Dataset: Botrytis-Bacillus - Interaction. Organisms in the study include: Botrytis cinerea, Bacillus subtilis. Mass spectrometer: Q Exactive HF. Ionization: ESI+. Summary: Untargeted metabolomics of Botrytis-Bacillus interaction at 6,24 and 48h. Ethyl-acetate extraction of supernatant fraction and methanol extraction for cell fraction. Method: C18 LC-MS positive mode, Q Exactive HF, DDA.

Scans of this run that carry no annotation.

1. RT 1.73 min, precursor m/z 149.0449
91.058:999 93.037:606 149.044:506 121.029:472 73.047:430 115.970:389 75.027:327 65.039:163 138.987:128 79.950:124 121.038:109 84.003:91

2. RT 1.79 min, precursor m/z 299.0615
299.061:999 283.028:160 285.028:111 70.066:78 281.051:59 266.998:44 268.997:42 91.058:42 86.097:42

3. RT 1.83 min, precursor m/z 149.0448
91.058:999 149.044:663 93.037:661 121.028:495 73.047:469 75.027:314 115.970:256 131.069:194 116.966:164 65.039:163 138.986:142 56.984:119 104.022:110

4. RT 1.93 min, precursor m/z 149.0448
91.058:999 93.037:522 121.029:458 149.044:415 73.047:368 75.027:285 115.970:265 116.966:186 138.986:121 65.039:113 133.014:109 121.039:101 79.949:93 97.960:93

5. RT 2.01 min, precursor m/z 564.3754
229.154:999 70.066:939 136.076:152 235.143:78 106.049:69 303.329:61 104.053:53 72.081:48 56.050:46 230.158:45 185.092:42 175.107:29 71.069:26 231.159:24 263.139:22

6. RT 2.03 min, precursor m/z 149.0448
91.058:999 149.045:487 121.028:415 93.037:356 73.047:281 75.027:203 115.971:160 65.039:126 121.039:118 116.966:114 53.911:79

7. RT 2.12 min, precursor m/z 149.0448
91.058:999 149.045:545 93.037:505 73.047:345 121.029:330 115.970:229 75.027:207 65.039:105 121.048:99 120.045:83 52.982:65 73.051:65 79.908:60

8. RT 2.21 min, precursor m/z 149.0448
91.058:999 149.044:420 93.037:358 73.047:323 121.028:314 75.027:251 121.048:168 115.970:113 121.038:112 138.987:106 123.153:75

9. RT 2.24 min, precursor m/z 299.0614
299.062:999 283.031:188 70.066:146 285.028:93 86.097:75 142.139:53 121.051:49 177.932:48 153.196:47

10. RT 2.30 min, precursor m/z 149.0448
91.058:999 93.037:462 73.047:421 149.045:417 121.029:405 75.027:275 145.168:98

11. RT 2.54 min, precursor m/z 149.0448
91.058:999 121.028:506 149.044:483 93.037:418 75.026:345 115.970:293 73.047:258 121.040:142 65.039:133 94.009:123 138.986:117 55.010:93

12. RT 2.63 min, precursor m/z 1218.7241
229.155:999 251.150:444 110.072:387 223.155:385 689.434:330 439.291:237 461.287:139 183.149:115 178.134:104 211.144:83 217.917:61 138.066:38 206.129:35 86.097:31 552.375:23 342.239:22 166.061:20 433.292:20

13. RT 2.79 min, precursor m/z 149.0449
91.058:999 93.038:450 149.045:425 73.047:406 121.028:377 65.039:190 121.039:189 75.027:176 115.970:174 142.894:111 121.065:102 140.993:95

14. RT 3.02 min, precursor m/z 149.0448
91.058:999 149.045:549 93.037:498 121.029:475 73.047:342 115.970:217 75.027:215 65.039:162 111.045:107 59.000:99

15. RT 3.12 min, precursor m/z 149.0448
91.058:999 93.037:456 121.028:433 73.047:431 149.045:418 75.027:273 115.970:195 65.039:158 121.039:124 119.871:123 121.066:104 52.075:102 104.038:99

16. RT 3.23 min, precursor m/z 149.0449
91.058:999 121.029:550 93.037:528 149.045:504 73.047:419 75.026:173 65.039:157 91.064:156 121.038:134

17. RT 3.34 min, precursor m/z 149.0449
91.058:999 121.029:527 93.037:498 149.045:475 73.047:325 75.027:286 131.049:152 115.970:147 121.065:120 121.038:117 103.054:112

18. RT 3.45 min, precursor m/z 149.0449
91.058:999 73.047:490 121.028:460 149.045:444 93.037:427 75.027:180 121.038:155 65.039:148 115.970:145

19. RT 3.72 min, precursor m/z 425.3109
59.050:999 70.066:158 117.091:155 57.034:105 303.332:55 86.097:38 115.075:30 175.132:28 177.068:24 76.874:23 241.155:22 74.944:21 77.026:21

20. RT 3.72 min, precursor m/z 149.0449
91.058:999 149.044:562 121.029:559 93.037:417 73.047:362 75.027:276 121.038:129 112.154:119 65.039:108 53.052:108

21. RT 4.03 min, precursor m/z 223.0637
218.206:999 223.063:324 91.058:252 207.034:127 73.048:96

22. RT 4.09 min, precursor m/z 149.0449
91.058:999 121.029:588 149.044:536 93.037:465 73.047:262 75.027:254 65.039:166 138.986:148 121.065:142 115.970:115 121.038:108

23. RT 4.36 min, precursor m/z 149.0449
91.058:999 121.029:563 149.045:467 93.037:452 73.047:412 75.027:327 65.039:272 56.965:260 121.039:202 103.136:120 50.020:110

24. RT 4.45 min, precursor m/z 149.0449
91.058:999 93.037:520 121.029:497 149.045:414 73.047:348 75.027:241 121.038:112 117.992:99

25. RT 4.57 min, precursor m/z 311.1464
311.146:999 220.409:147 220.438:105 195.447:58 143.119:52 204.637:50 145.540:48 153.845:45 87.353:45

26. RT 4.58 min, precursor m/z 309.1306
309.131:999 223.284:130 298.713:61 75.899:56

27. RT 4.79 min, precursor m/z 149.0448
91.058:999 121.029:838 149.044:755 93.037:576 73.047:557 75.027:326 65.039:282 121.039:212 121.101:163 60.933:131

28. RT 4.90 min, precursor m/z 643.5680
304.299:999 91.055:309 212.237:210 58.066:111

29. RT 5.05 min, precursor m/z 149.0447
91.058:999 121.029:916 149.044:734 93.037:579 73.047:472 75.027:357 65.039:277 121.065:263 83.014:146

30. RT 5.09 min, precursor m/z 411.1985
411.199:999 218.922:190 218.895:126 303.345:50 109.046:41 122.887:40 86.892:39 131.007:36

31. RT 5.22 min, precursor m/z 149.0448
91.058:999 121.029:589 93.037:582 149.045:480 73.047:377 65.039:285 121.039:203 75.027:196 93.070:142 58.049:114

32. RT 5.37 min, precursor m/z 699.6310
332.331:999 91.055:334 240.268:219 58.066:134

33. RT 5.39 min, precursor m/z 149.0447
105.034:999 91.058:629 121.028:308 149.045:256 73.047:243 93.037:230 75.027:157 121.039:105 65.039:100 124.876:65 70.996:61

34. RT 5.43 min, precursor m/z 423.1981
423.197:999 220.012:269 110.034:118 123.042:79 306.773:72 329.313:61 344.345:58 226.944:58 379.859:57 328.077:55 303.321:55

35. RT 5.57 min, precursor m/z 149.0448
91.058:999 121.028:700 149.045:441 93.037:349 73.047:311 121.039:226 75.027:216 65.039:190 72.886:112 118.156:112

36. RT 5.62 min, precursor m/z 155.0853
155.085:999 72.938:143 113.964:125 131.974:109 55.935:89 90.948:67 98.985:60 146.961:55 109.065:37 109.102:35 58.077:29 68.064:29

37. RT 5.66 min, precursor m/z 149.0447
121.029:999 91.058:998 149.045:600 93.037:410 73.047:360 65.039:343 75.027:307 121.038:190 52.055:155

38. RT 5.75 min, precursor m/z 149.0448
91.058:999 121.028:840 149.045:608 93.037:504 73.047:487 65.039:431 121.038:298 75.027:199

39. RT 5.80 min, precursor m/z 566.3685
74.097:999 218.818:328 218.843:142 57.071:137 303.322:74 146.056:65 212.988:63 219.898:61 204.866:59 252.128:54 93.893:51

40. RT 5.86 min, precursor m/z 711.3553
711.355:999 110.034:101 210.087:82 123.042:67 247.885:58 79.038:56 267.773:51 206.874:51 248.983:44

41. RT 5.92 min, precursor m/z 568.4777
74.097:999 218.128:151 57.070:123 218.101:105 303.335:42 237.829:29 276.308:26 140.974:22

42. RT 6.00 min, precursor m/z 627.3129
627.313:999 110.034:120 210.086:116 123.042:107 74.097:67 305.219:22 194.998:19 124.992:19 211.113:19

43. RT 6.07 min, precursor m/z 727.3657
727.365:999 210.086:288 110.034:228 221.002:140 123.042:133 226.096:38 311.257:36 120.881:29 52.040:28 230.881:27

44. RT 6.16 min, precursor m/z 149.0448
121.029:999 91.058:752 149.044:501 65.039:454 75.027:335

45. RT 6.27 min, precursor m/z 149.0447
65.039:999 121.029:863 91.058:761 69.912:489

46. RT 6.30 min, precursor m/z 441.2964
74.097:999 166.032:349 57.071:84 79.915:52 437.743:49

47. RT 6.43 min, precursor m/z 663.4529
495.266:999 439.203:687 383.140:547 327.078:434 551.328:379 57.071:260 607.391:79 251.047:45 55.028:40 147.117:30 303.326:23

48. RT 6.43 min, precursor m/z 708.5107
495.266:999 439.204:588 551.328:527 383.141:342 607.391:307 327.078:181 57.070:154 218.862:133 663.451:91 218.888:63 55.029:40 251.050:39 592.997:28 118.148:27 495.337:22

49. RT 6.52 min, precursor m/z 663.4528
495.265:999 439.203:577 383.140:456 551.328:371 327.078:326 57.071:209 607.393:74 55.028:36 147.117:22

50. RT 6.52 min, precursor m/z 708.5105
495.265:999 551.328:606 439.202:527 607.389:365 383.140:327 327.078:140 57.071:136 663.446:78 55.028:36 397.893:31 271.793:30

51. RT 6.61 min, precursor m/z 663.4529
495.266:999 383.141:517 439.202:515 551.327:432 327.077:364 57.071:254 607.386:130 224.824:39 55.028:38 168.803:36 550.280:36 311.692:36 135.975:35 251.966:32
